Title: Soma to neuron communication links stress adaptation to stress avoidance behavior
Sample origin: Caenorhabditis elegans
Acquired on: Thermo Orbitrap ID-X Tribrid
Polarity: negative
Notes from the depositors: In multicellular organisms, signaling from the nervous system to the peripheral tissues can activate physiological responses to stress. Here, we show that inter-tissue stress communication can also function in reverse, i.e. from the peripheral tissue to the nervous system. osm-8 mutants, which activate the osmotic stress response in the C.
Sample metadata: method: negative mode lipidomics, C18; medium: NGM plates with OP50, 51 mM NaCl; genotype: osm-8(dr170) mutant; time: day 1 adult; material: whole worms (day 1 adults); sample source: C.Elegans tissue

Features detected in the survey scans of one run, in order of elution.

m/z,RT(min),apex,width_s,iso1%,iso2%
906.5464,8.12,2.1e5,11,55,-
439.3788,8.12,1.9e5,9,31,-
855.4801,8.12,8.3e4,11,58,-
573.3276,8.12,5.0e4,56,-,-
734.4756,8.14,1.6e5,9,45,-
819.5169,8.14,7.0e4,9,-,-
784.4914,8.17,1.9e5,8,48,-
393.2982,8.17,1.3e5,8,-,-
397.3683,8.17,6.9e4,15,-,-
455.2646,8.17,4.9e4,40,-,-
477.3066,8.17,4.5e4,17,-,-
763.5596,8.19,6.5e4,6,-,-
284.1219,8.22,3.8e4,29,-,-
317.9766,8.22,3.6e4,23,-,-
731.4861,8.24,1.7e5,8,43,-
777.4702,8.24,1.5e5,9,55,-
896.5367,8.27,4.2e4,6,-,-
474.2860,8.27,3.9e4,34,-,-
382.3323,8.29,2.4e5,9,23,-
821.5887,8.29,2.0e5,8,66,-
722.4759,8.29,1.1e5,9,-,-
920.5622,8.29,1.0e5,35,81,-
439.4152,8.29,8.5e4,9,-,-
610.3496,8.32,5.0e4,8,-,-
882.5461,8.32,4.5e4,9,-,-
778.5017,8.35,1.6e5,12,56,-
305.0229,8.35,4.9e4,37,-,-
788.5222,8.40,5.6e4,9,-,-
435.1868,8.40,4.8e4,67,-,-
841.5336,8.40,4.6e4,17,-,-
876.5745,8.42,7.3e4,6,-,-
577.2328,8.45,2.6e5,9,38,19
637.2540,8.45,2.0e5,9,42,-
684.4602,8.45,9.6e4,6,-,-
483.3322,8.45,4.5e4,46,-,-
313.0783,8.47,2.0e5,12,-,-
891.5500,8.47,8.4e4,11,55,-
1052.5808,8.47,6.9e4,14,68,-
258.1426,8.47,4.1e4,76,-,-
457.3166,8.47,4.1e4,23,-,-
762.5282,8.50,1.9e5,11,41,-
314.0097,8.50,7.2e4,15,-,-
297.0470,8.50,6.3e4,9,-,-
874.5591,8.50,5.6e4,11,-,-
561.2547,8.50,4.8e4,8,-,-
497.3481,8.50,4.2e4,11,-,-
289.9982,8.50,4.0e4,11,-,-
357.2644,8.52,3.8e4,15,-,-
883.5311,8.55,2.1e5,8,54,-
795.5172,8.55,1.8e5,9,-,-
260.1218,8.55,9.9e4,212,-,-
758.5326,8.55,9.6e4,17,-,-
340.2934,8.55,5.5e4,44,-,-
270.2518,8.55,4.7e4,129,-,-
520.2841,8.55,3.6e4,17,-,-
367.3578,8.57,8.0e4,47,-,-
842.4942,8.57,7.8e4,6,-,-
367.1758,8.57,4.2e4,49,-,-
648.4451,8.60,1.4e5,9,-,-
882.5466,8.60,8.0e4,8,-,-
301.2171,8.60,4.7e4,224,-,-
309.2798,8.60,4.6e4,17,-,-
425.2175,8.60,4.5e4,8,-,-
373.2591,8.60,3.6e4,14,-,-
672.4599,8.63,1.3e5,11,-,-
796.5151,8.63,1.0e5,15,54,-
977.5349,8.63,7.6e4,8,-,-
551.3071,8.63,4.7e4,35,-,-
709.4806,8.63,4.3e4,11,-,-
778.5017,8.65,7.6e4,6,-,-
812.5437,8.68,2.5e5,11,50,-
839.4402,8.68,1.3e5,9,56,-
719.4863,8.68,9.2e4,11,-,-
716.4862,8.68,5.6e4,9,-,-
477.1973,8.68,4.6e4,44,-,-
477.3065,8.68,4.3e4,30,-,-
617.3174,8.68,3.9e4,17,-,-
393.2126,8.70,5.4e4,84,-,-
710.4756,8.73,2.0e5,12,38,-
509.2601,8.73,5.5e4,49,-,-
371.1341,8.75,4.3e4,11,-,-
253.1807,8.75,3.7e4,24,-,-
404.2003,8.78,5.0e4,149,-,-
483.3687,8.78,4.4e4,37,-,-
1015.5680,8.78,4.0e4,12,-,-
437.2024,8.78,3.7e4,11,-,-
859.5326,8.80,1.5e5,8,-,-
946.5777,8.80,1.2e5,9,66,-
270.2154,8.80,5.2e4,93,-,-
357.2642,8.80,4.6e4,40,-,-
401.2905,8.80,4.5e4,26,-,-
353.3057,8.80,4.5e4,69,-,-
645.2950,8.80,4.3e4,14,-,-
603.3382,8.80,3.7e4,12,-,-
439.3062,8.80,3.6e4,9,-,-
441.2126,8.83,6.9e4,465,-,-
499.3272,8.83,5.5e4,123,-,-
420.2316,8.83,5.4e4,111,-,-
397.2591,8.83,5.3e4,353,-,-
507.2808,8.83,5.0e4,46,-,-
469.3167,8.83,4.7e4,9,-,-
399.3111,8.83,4.1e4,17,-,-
474.2422,8.83,4.0e4,20,-,-
745.5017,8.85,1.6e5,9,-,-
445.2803,8.85,5.6e4,128,-,-
577.2862,8.85,5.4e4,184,-,-
267.1600,8.85,5.2e4,107,-,-
433.1710,8.85,4.5e4,81,-,-
425.2904,8.85,4.5e4,70,-,-
826.5151,8.85,4.4e4,9,-,-
471.3322,8.85,4.1e4,24,-,-
389.2541,8.85,4.1e4,15,-,-
457.3165,8.85,4.1e4,30,-,-
513.3066,8.85,4.0e4,38,-,-
415.3062,8.85,3.9e4,11,-,-
467.3373,8.85,3.9e4,27,-,-
295.1548,8.85,3.8e4,30,-,-
461.3116,8.85,3.8e4,11,-,-
529.2281,8.85,3.7e4,17,-,-
479.3738,8.88,1.5e5,14,-,-
853.5340,8.88,1.1e5,11,-,-
836.5432,8.88,9.7e4,11,-,-
469.3894,8.88,7.7e4,9,-,-
473.3841,8.88,5.5e4,6,-,-
427.3424,8.88,5.0e4,72,-,-
478.2370,8.88,5.0e4,20,-,-
302.1690,8.88,4.9e4,47,-,-
416.2003,8.88,4.8e4,35,-,-
523.2756,8.88,4.5e4,30,-,-
459.1867,8.88,4.5e4,14,-,-
376.2054,8.88,4.5e4,93,-,-
345.1187,8.88,4.5e4,56,-,-
409.2954,8.88,4.4e4,27,-,-
289.9981,8.88,4.3e4,24,-,-
547.2389,8.88,4.2e4,61,-,-
587.3071,8.88,4.2e4,40,-,-
455.2645,8.88,4.2e4,18,-,-
402.2210,8.88,4.1e4,14,-,-
300.1168,8.88,4.0e4,20,-,-
589.3589,8.88,3.8e4,14,-,-
520.2841,8.88,3.6e4,14,-,-
429.2853,8.90,5.6e4,168,-,-
453.3945,8.90,5.0e4,17,-,-
559.3485,8.90,4.8e4,43,-,-
411.2747,8.90,4.7e4,17,-,-
460.2262,8.90,4.2e4,15,-,-
633.3487,8.90,4.1e4,26,-,-
479.2129,8.90,4.0e4,18,-,-
557.2962,8.90,3.9e4,14,-,-
445.1711,8.90,3.7e4,29,-,-
760.5489,8.93,1.1e5,9,56,-
822.5281,8.93,6.4e4,8,-,-
1014.5646,8.93,6.2e4,15,-,-
297.0970,8.93,3.7e4,14,-,-
573.3276,8.93,3.7e4,24,-,-
876.5747,8.96,2.1e5,14,64,15
722.4758,8.96,1.5e5,9,37,-
549.2547,8.96,4.7e4,21,-,-
750.5280,8.98,7.2e4,8,-,-
870.5465,8.98,6.2e4,8,-,-
795.5174,9.01,2.0e5,8,-,-
784.5129,9.03,9.7e4,11,51,-
305.0229,9.03,4.6e4,26,-,-
804.5171,9.03,4.4e4,6,-,-
746.4966,9.06,1.3e5,11,34,-
660.4605,9.08,2.3e5,9,38,-
721.4808,9.11,5.2e4,11,-,-
477.1972,9.11,4.2e4,32,-,-
698.4757,9.13,2.5e5,12,41,-
908.5618,9.13,1.1e5,12,60,-
617.3171,9.13,3.8e4,14,-,-
408.3480,9.16,5.6e4,9,-,-
481.2287,9.16,4.4e4,35,-,-
896.5618,9.18,1.2e5,9,-,-
742.5020,9.18,6.6e4,9,-,-
783.5170,9.21,1.1e5,12,-,-
309.1341,9.21,4.3e4,52,-,-
416.2003,9.21,4.0e4,14,-,-
627.5202,9.23,9.1e4,6,-,-
1047.5384,9.23,6.5e4,6,-,-
513.2700,9.23,4.4e4,17,-,-
565.2863,9.23,4.1e4,37,-,-
454.1926,9.23,4.0e4,8,-,-
710.4757,9.26,2.2e5,8,46,-
768.5177,9.26,1.5e5,9,-,-
735.4957,9.29,1.1e5,6,-,-
796.5121,9.29,5.0e4,6,-,-
327.1081,9.29,4.2e4,34,-,-
317.9766,9.29,3.8e4,12,-,-
733.5019,9.31,7.7e4,14,-,-
575.2705,9.31,4.7e4,49,-,-
393.1762,9.31,4.1e4,26,-,-
425.3632,9.34,1.3e5,11,-,-
637.2538,9.34,9.1e4,8,-,-
972.5928,9.34,6.6e4,6,-,-
257.2395,9.34,5.7e4,226,-,-
411.3838,9.34,5.2e4,14,-,-
437.2025,9.34,4.9e4,11,-,-
439.3788,9.34,4.5e4,21,-,-
822.5278,9.36,7.0e4,8,-,-
